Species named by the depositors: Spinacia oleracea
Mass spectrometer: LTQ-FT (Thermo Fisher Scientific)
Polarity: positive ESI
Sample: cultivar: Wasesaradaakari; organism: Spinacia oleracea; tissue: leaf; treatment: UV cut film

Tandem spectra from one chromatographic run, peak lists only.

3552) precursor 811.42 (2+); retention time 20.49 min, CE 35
```
> add_peak(308.26, 26)
> add_peak(538.32, 28)
> add_peak(666.11, 255)
> add_peak(666.94, 61)
> add_peak(671.62, 27)
> add_peak(679.69, 222)
> add_peak(680.32, 464)
> add_peak(681.00, 146)
> add_peak(713.96, 27)
> add_peak(722.77, 171)
> add_peak(723.44, 26)
> add_peak(727.73, 76)
> add_peak(736.66, 999)
> add_peak(737.46, 215)
> add_peak(788.26, 184)
> add_peak(792.72, 39)
> add_peak(793.62, 79)
> add_peak(794.49, 30)
> add_peak(994.27, 37)
> add_peak(995.45, 50)
> add_peak(1065.36, 102)
> add_peak(1066.50, 72)
> add_peak(1164.43, 171)
> add_peak(1165.45, 174)
> add_peak(1166.33, 55)
> add_peak(1221.43, 79)
> add_peak(1222.49, 95)
> add_peak(1223.50, 30)
```

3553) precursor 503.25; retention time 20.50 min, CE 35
```
> add_peak(191.42, 253)
> add_peak(208.28, 279)
> add_peak(209.03, 240)
> add_peak(219.26, 576)
> add_peak(255.81, 202)
> add_peak(281.05, 364)
> add_peak(295.01, 227)
> add_peak(297.34, 253)
> add_peak(321.93, 162)
> add_peak(339.29, 189)
> add_peak(354.12, 354)
> add_peak(355.27, 214)
> add_peak(356.07, 163)
> add_peak(359.07, 459)
> add_peak(371.09, 229)
> add_peak(378.38, 252)
> add_peak(379.37, 157)
> add_peak(385.78, 449)
> add_peak(404.39, 266)
> add_peak(430.13, 714)
> add_peak(431.05, 406)
> add_peak(440.83, 294)
> add_peak(458.38, 194)
> add_peak(460.01, 144)
> add_peak(468.35, 299)
> add_peak(469.90, 999)
> add_peak(483.90, 321)
> add_peak(485.34, 670)
```

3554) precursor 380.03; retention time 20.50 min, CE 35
```
> add_peak(310.11, 114)
> add_peak(311.19, 415)
> add_peak(311.99, 999)
```

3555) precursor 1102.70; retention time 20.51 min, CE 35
```
> add_peak(339.09, 27)
> add_peak(357.25, 30)
> add_peak(391.26, 33)
> add_peak(392.28, 31)
> add_peak(485.22, 142)
> add_peak(486.34, 254)
> add_peak(487.29, 28)
> add_peak(504.13, 43)
> add_peak(536.23, 27)
> add_peak(537.27, 52)
> add_peak(607.12, 92)
> add_peak(608.27, 96)
> add_peak(633.21, 37)
> add_peak(647.42, 186)
> add_peak(648.34, 313)
> add_peak(665.21, 737)
> add_peak(666.20, 999)
> add_peak(746.35, 49)
> add_peak(834.18, 30)
> add_peak(874.70, 29)
> add_peak(875.85, 30)
> add_peak(892.44, 72)
> add_peak(893.39, 76)
> add_peak(971.35, 48)
> add_peak(989.40, 78)
> add_peak(1044.26, 299)
> add_peak(1044.90, 28)
> add_peak(1084.55, 439)
```

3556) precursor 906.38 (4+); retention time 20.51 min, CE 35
```
> add_peak(873.59, 64)
> add_peak(888.76, 67)
> add_peak(1016.53, 63)
> add_peak(1024.82, 64)
> add_peak(1033.21, 58)
> add_peak(1045.50, 104)
> add_peak(1066.22, 79)
> add_peak(1072.87, 81)
> add_peak(1076.41, 132)
> add_peak(1082.30, 226)
> add_peak(1083.32, 73)
> add_peak(1088.38, 456)
> add_peak(1092.13, 97)
> add_peak(1094.35, 72)
> add_peak(1103.51, 73)
> add_peak(1109.06, 59)
> add_peak(1115.12, 147)
> add_peak(1115.84, 322)
> add_peak(1120.62, 75)
> add_peak(1121.46, 999)
> add_peak(1125.98, 90)
> add_peak(1126.86, 75)
> add_peak(1132.13, 190)
> add_peak(1159.09, 174)
> add_peak(1159.90, 78)
> add_peak(1164.33, 150)
> add_peak(1170.02, 82)
> add_peak(1170.82, 142)
```

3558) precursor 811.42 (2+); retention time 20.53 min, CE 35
```
> add_peak(308.14, 31)
> add_peak(538.37, 35)
> add_peak(657.54, 28)
> add_peak(666.12, 216)
> add_peak(667.02, 72)
> add_peak(671.20, 33)
> add_peak(679.75, 316)
> add_peak(680.41, 670)
> add_peak(681.35, 33)
> add_peak(722.83, 286)
> add_peak(727.22, 35)
> add_peak(728.06, 95)
> add_peak(736.29, 451)
> add_peak(737.00, 999)
> add_peak(788.05, 194)
> add_peak(788.83, 94)
> add_peak(792.65, 32)
> add_peak(793.52, 68)
> add_peak(994.42, 43)
> add_peak(995.46, 41)
> add_peak(1065.39, 91)
> add_peak(1066.42, 68)
> add_peak(1164.45, 185)
> add_peak(1165.43, 188)
> add_peak(1166.50, 66)
> add_peak(1221.49, 107)
> add_peak(1222.52, 116)
> add_peak(1223.49, 40)
```

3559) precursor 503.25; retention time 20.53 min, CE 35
```
> add_peak(158.17, 111)
> add_peak(173.00, 280)
> add_peak(191.33, 106)
> add_peak(213.27, 124)
> add_peak(216.35, 263)
> add_peak(219.36, 133)
> add_peak(242.32, 121)
> add_peak(260.37, 114)
> add_peak(275.39, 139)
> add_peak(287.19, 170)
> add_peak(300.11, 334)
> add_peak(308.26, 134)
> add_peak(339.29, 165)
> add_peak(341.34, 102)
> add_peak(353.14, 257)
> add_peak(363.61, 225)
> add_peak(371.06, 101)
> add_peak(415.26, 107)
> add_peak(416.18, 93)
> add_peak(428.30, 121)
> add_peak(454.61, 575)
> add_peak(458.55, 387)
> add_peak(459.61, 139)
> add_peak(474.87, 139)
> add_peak(480.73, 179)
> add_peak(484.79, 426)
> add_peak(485.55, 484)
> add_peak(486.36, 999)
```

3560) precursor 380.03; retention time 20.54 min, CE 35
```
> add_peak(310.13, 118)
> add_peak(311.23, 412)
> add_peak(311.99, 999)
```

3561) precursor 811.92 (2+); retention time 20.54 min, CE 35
```
> add_peak(308.21, 28)
> add_peak(666.15, 149)
> add_peak(666.94, 77)
> add_peak(671.52, 26)
> add_peak(680.26, 535)
> add_peak(681.00, 200)
> add_peak(722.81, 140)
> add_peak(723.49, 78)
> add_peak(728.11, 57)
> add_peak(736.92, 999)
> add_peak(737.94, 85)
> add_peak(788.48, 173)
> add_peak(789.45, 23)
> add_peak(793.26, 41)
> add_peak(794.05, 71)
> add_peak(994.32, 24)
> add_peak(995.36, 36)
> add_peak(1065.37, 35)
> add_peak(1066.45, 69)
> add_peak(1067.41, 32)
> add_peak(1164.41, 80)
> add_peak(1165.44, 176)
> add_peak(1166.43, 90)
> add_peak(1221.45, 43)
> add_peak(1222.46, 94)
> add_peak(1223.45, 49)
```

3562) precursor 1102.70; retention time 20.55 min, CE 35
```
> add_peak(339.30, 77)
> add_peak(340.34, 35)
> add_peak(391.37, 79)
> add_peak(392.34, 36)
> add_peak(485.22, 135)
> add_peak(486.31, 213)
> add_peak(487.22, 36)
> add_peak(504.24, 40)
> add_peak(505.28, 39)
> add_peak(536.28, 41)
> add_peak(584.39, 42)
> add_peak(607.21, 62)
> add_peak(608.32, 97)
> add_peak(632.22, 59)
> add_peak(647.26, 223)
> add_peak(648.28, 204)
> add_peak(665.20, 639)
> add_peak(666.28, 999)
> add_peak(746.25, 48)
> add_peak(834.48, 40)
> add_peak(875.33, 34)
> add_peak(892.36, 85)
> add_peak(893.23, 74)
> add_peak(971.47, 53)
> add_peak(989.24, 83)
> add_peak(1044.44, 290)
> add_peak(1083.88, 117)
> add_peak(1084.68, 375)
```

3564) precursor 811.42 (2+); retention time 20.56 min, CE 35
```
> add_peak(308.11, 39)
> add_peak(657.39, 22)
> add_peak(665.78, 127)
> add_peak(666.46, 153)
> add_peak(671.17, 23)
> add_peak(680.00, 677)
> add_peak(680.88, 128)
> add_peak(722.31, 88)
> add_peak(723.03, 129)
> add_peak(727.63, 51)
> add_peak(728.57, 46)
> add_peak(736.54, 999)
> add_peak(737.39, 194)
> add_peak(787.73, 92)
> add_peak(788.59, 108)
> add_peak(793.12, 56)
> add_peak(793.97, 40)
> add_peak(994.26, 47)
> add_peak(995.40, 29)
> add_peak(1065.39, 79)
> add_peak(1066.39, 66)
> add_peak(1164.48, 195)
> add_peak(1165.48, 149)
> add_peak(1166.53, 33)
> add_peak(1221.50, 96)
> add_peak(1222.50, 70)
> add_peak(1223.42, 26)
```

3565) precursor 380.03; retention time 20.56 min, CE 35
```
> add_peak(310.01, 74)
> add_peak(311.01, 242)
> add_peak(311.93, 999)
```

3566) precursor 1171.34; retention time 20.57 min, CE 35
```
> add_peak(682.15, 999)
> add_peak(706.84, 391)
> add_peak(864.59, 640)
> add_peak(929.22, 487)
> add_peak(1037.99, 322)
> add_peak(1090.23, 322)
```

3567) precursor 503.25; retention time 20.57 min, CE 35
```
> add_peak(149.14, 95)
> add_peak(173.08, 71)
> add_peak(209.07, 276)
> add_peak(245.31, 165)
> add_peak(278.97, 106)
> add_peak(291.38, 130)
> add_peak(299.41, 82)
> add_peak(323.27, 311)
> add_peak(325.13, 128)
> add_peak(338.29, 71)
> add_peak(350.47, 140)
> add_peak(371.08, 72)
> add_peak(374.12, 193)
> add_peak(407.06, 275)
> add_peak(409.83, 165)
> add_peak(411.00, 630)
> add_peak(413.01, 154)
> add_peak(427.27, 307)
> add_peak(428.17, 87)
> add_peak(433.63, 169)
> add_peak(441.70, 99)
> add_peak(443.25, 185)
> add_peak(450.17, 120)
> add_peak(456.20, 70)
> add_peak(474.72, 177)
> add_peak(481.67, 286)
> add_peak(485.30, 999)
> add_peak(493.61, 329)
```

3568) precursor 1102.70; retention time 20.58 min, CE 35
```
> add_peak(339.14, 97)
> add_peak(391.38, 42)
> add_peak(485.26, 137)
> add_peak(486.22, 240)
> add_peak(487.25, 96)
> add_peak(504.19, 58)
> add_peak(514.29, 44)
> add_peak(598.27, 48)
> add_peak(607.19, 129)
> add_peak(608.31, 152)
> add_peak(633.27, 43)
> add_peak(647.35, 318)
> add_peak(648.27, 265)
> add_peak(665.38, 812)
> add_peak(666.23, 999)
> add_peak(834.46, 63)
> add_peak(835.39, 40)
> add_peak(874.42, 40)
> add_peak(892.36, 77)
> add_peak(893.45, 75)
> add_peak(970.36, 62)
> add_peak(971.28, 57)
> add_peak(989.34, 88)
> add_peak(1043.77, 43)
> add_peak(1044.40, 263)
> add_peak(1074.63, 50)
> add_peak(1083.72, 82)
> add_peak(1084.52, 357)
```

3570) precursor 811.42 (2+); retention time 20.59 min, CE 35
```
> add_peak(308.30, 40)
> add_peak(439.19, 27)
> add_peak(538.27, 23)
> add_peak(665.78, 110)
> add_peak(666.47, 165)
> add_peak(671.42, 37)
> add_peak(679.71, 357)
> add_peak(680.44, 425)
> add_peak(722.58, 217)
> add_peak(723.46, 43)
> add_peak(727.74, 81)
> add_peak(728.49, 33)
> add_peak(736.59, 999)
> add_peak(737.46, 191)
> add_peak(788.07, 158)
> add_peak(788.97, 31)
> add_peak(793.07, 80)
> add_peak(793.89, 40)
> add_peak(994.29, 52)
> add_peak(995.32, 33)
> add_peak(1065.38, 82)
> add_peak(1066.42, 78)
> add_peak(1164.44, 210)
> add_peak(1165.49, 145)
> add_peak(1166.49, 34)
> add_peak(1221.48, 95)
> add_peak(1222.53, 80)
> add_peak(1223.55, 28)
```

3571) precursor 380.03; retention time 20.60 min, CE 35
```
> add_peak(310.08, 76)
> add_peak(311.16, 263)
> add_peak(311.95, 999)
```

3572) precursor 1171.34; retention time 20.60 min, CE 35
```
> add_peak(736.50, 895)
> add_peak(810.54, 999)
> add_peak(992.13, 872)
> add_peak(1001.28, 241)
> add_peak(1009.28, 671)
> add_peak(1062.31, 228)
```

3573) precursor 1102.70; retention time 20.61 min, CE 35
```
> add_peak(339.19, 98)
> add_peak(340.28, 39)
> add_peak(485.28, 122)
> add_peak(486.25, 195)
> add_peak(487.26, 90)
> add_peak(504.22, 91)
> add_peak(514.24, 36)
> add_peak(536.29, 37)
> add_peak(537.31, 33)
> add_peak(598.24, 39)
> add_peak(607.16, 140)
> add_peak(608.29, 128)
> add_peak(619.81, 35)
> add_peak(647.25, 178)
> add_peak(648.27, 287)
> add_peak(665.18, 739)
> add_peak(666.29, 999)
> add_peak(746.22, 53)
> add_peak(834.62, 33)
> add_peak(891.33, 40)
> add_peak(892.38, 101)
> add_peak(893.37, 41)
> add_peak(971.35, 110)
> add_peak(989.43, 95)
> add_peak(1043.63, 74)
> add_peak(1044.33, 201)
> add_peak(1083.97, 162)
> add_peak(1084.63, 330)
```

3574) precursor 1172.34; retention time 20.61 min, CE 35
```
> add_peak(722.49, 302)
> add_peak(974.12, 500)
> add_peak(1138.95, 999)
> add_peak(1153.47, 360)
```

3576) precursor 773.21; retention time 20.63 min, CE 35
```
> add_peak(302.08, 94)
> add_peak(317.13, 999)
> add_peak(359.00, 63)
> add_peak(449.14, 23)
> add_peak(479.05, 72)
> add_peak(578.25, 22)
> add_peak(610.70, 34)
> add_peak(640.81, 68)
> add_peak(755.39, 27)
```

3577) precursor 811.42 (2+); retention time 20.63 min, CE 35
```
> add_peak(308.16, 44)
> add_peak(538.28, 32)
> add_peak(665.85, 160)
> add_peak(666.48, 223)
> add_peak(671.15, 33)
> add_peak(680.04, 999)
> add_peak(680.91, 185)
> add_peak(722.54, 222)
> add_peak(723.39, 46)
> add_peak(727.35, 44)
> add_peak(728.11, 69)
> add_peak(736.23, 749)
> add_peak(736.95, 885)
> add_peak(780.20, 30)
> add_peak(788.04, 212)
> add_peak(789.04, 45)
> add_peak(793.14, 119)
> add_peak(793.90, 62)
> add_peak(994.37, 69)
> add_peak(995.40, 41)
> add_peak(1065.41, 126)
> add_peak(1066.47, 92)
> add_peak(1164.47, 285)
> add_peak(1165.46, 184)
> add_peak(1166.54, 55)
> add_peak(1221.49, 132)
> add_peak(1222.55, 101)
> add_peak(1223.55, 39)
```

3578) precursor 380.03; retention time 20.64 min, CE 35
```
> add_peak(310.06, 47)
> add_peak(311.14, 196)
> add_peak(311.99, 999)
```

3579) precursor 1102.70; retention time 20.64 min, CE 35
```
> add_peak(339.27, 64)
> add_peak(340.17, 57)
> add_peak(357.28, 36)
> add_peak(485.24, 150)
> add_peak(486.29, 163)
> add_peak(487.16, 52)
> add_peak(504.24, 61)
> add_peak(505.26, 35)
> add_peak(514.32, 54)
> add_peak(515.23, 39)
> add_peak(607.39, 95)
> add_peak(608.36, 72)
> add_peak(633.19, 38)
> add_peak(638.58, 33)
> add_peak(647.16, 250)
> add_peak(648.19, 272)
> add_peak(665.22, 793)
> add_peak(666.24, 999)
> add_peak(713.52, 30)
> add_peak(874.89, 43)
> add_peak(892.19, 120)
> add_peak(893.59, 54)
> add_peak(971.43, 59)
> add_peak(989.59, 67)
> add_peak(1043.39, 34)
> add_peak(1044.38, 321)
> add_peak(1074.40, 39)
> add_peak(1084.50, 435)
```

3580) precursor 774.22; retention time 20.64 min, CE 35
```
> add_peak(273.14, 29)
> add_peak(302.19, 57)
> add_peak(303.10, 101)
> add_peak(308.28, 48)
> add_peak(317.20, 999)
> add_peak(318.18, 610)
> add_peak(330.23, 86)
> add_peak(359.03, 30)
> add_peak(360.14, 74)
> add_peak(384.17, 58)
> add_peak(449.14, 66)
> add_peak(456.09, 41)
> add_peak(479.01, 52)
> add_peak(502.96, 28)
> add_peak(507.15, 39)
> add_peak(536.65, 49)
> add_peak(554.52, 56)
> add_peak(568.08, 77)
> add_peak(578.71, 69)
> add_peak(594.03, 30)
> add_peak(598.40, 307)
> add_peak(604.72, 43)
> add_peak(642.36, 32)
> add_peak(690.72, 61)
> add_peak(698.34, 67)
> add_peak(733.32, 77)
> add_peak(743.08, 57)
> add_peak(752.12, 52)
```

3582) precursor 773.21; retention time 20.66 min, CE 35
```
> add_peak(302.16, 124)
> add_peak(317.13, 999)
> add_peak(359.12, 62)
> add_peak(449.11, 69)
> add_peak(461.12, 28)
> add_peak(478.81, 81)
> add_peak(611.08, 39)
> add_peak(640.86, 83)
> add_peak(753.63, 26)
> add_peak(758.42, 30)
```

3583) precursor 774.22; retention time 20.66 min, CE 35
```
> add_peak(301.25, 71)
> add_peak(302.34, 38)
> add_peak(314.78, 47)
> add_peak(317.06, 999)
> add_peak(318.14, 741)
> add_peak(359.04, 156)
> add_peak(360.21, 56)
> add_peak(392.06, 40)
> add_peak(413.29, 44)
> add_peak(449.04, 157)
> add_peak(450.23, 90)
> add_peak(459.31, 45)
> add_peak(460.94, 40)
> add_peak(480.14, 236)
> add_peak(500.63, 44)
> add_peak(593.45, 70)
> add_peak(598.29, 165)
> add_peak(611.19, 151)
> add_peak(612.01, 82)
> add_peak(614.94, 55)
> add_peak(634.20, 59)
> add_peak(641.34, 42)
> add_peak(642.00, 165)
> add_peak(671.06, 73)
> add_peak(706.31, 62)
> add_peak(737.59, 99)
> add_peak(739.35, 38)
> add_peak(757.31, 71)
```

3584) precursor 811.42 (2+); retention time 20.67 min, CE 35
```
> add_peak(308.17, 36)
> add_peak(456.18, 35)
> add_peak(533.47, 29)
> add_peak(538.31, 37)
> add_peak(666.09, 387)
> add_peak(666.97, 80)
> add_peak(679.78, 576)
> add_peak(680.49, 611)
> add_peak(681.43, 44)
> add_peak(722.64, 319)
> add_peak(723.58, 50)
> add_peak(727.32, 32)
> add_peak(728.08, 107)
> add_peak(736.29, 982)
> add_peak(737.01, 999)
> add_peak(787.84, 136)
> add_peak(788.49, 192)
> add_peak(793.27, 138)
> add_peak(994.31, 75)
> add_peak(995.34, 47)
> add_peak(1065.40, 154)
> add_peak(1066.43, 100)
> add_peak(1164.38, 317)
> add_peak(1165.45, 222)
> add_peak(1166.43, 74)
> add_peak(1221.42, 152)
> add_peak(1222.39, 109)
> add_peak(1223.53, 35)
```

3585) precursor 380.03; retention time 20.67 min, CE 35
```
> add_peak(309.99, 57)
> add_peak(311.19, 310)
> add_peak(312.01, 999)
```

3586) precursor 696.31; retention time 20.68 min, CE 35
```
> add_peak(294.33, 113)
> add_peak(306.88, 94)
> add_peak(307.97, 202)
> add_peak(310.15, 138)
> add_peak(328.98, 113)
> add_peak(361.21, 150)
> add_peak(389.10, 128)
> add_peak(473.33, 198)
> add_peak(484.13, 127)
> add_peak(492.04, 149)
> add_peak(500.58, 204)
> add_peak(520.14, 160)
> add_peak(528.54, 139)
> add_peak(533.12, 138)
> add_peak(545.17, 129)
> add_peak(553.78, 259)
> add_peak(559.74, 116)
> add_peak(580.01, 104)
> add_peak(591.69, 291)
> add_peak(621.45, 236)
> add_peak(626.09, 94)
> add_peak(627.20, 89)
> add_peak(659.95, 473)
> add_peak(670.06, 420)
> add_peak(674.58, 171)
> add_peak(678.03, 276)
> add_peak(681.64, 325)
> add_peak(682.90, 999)
```
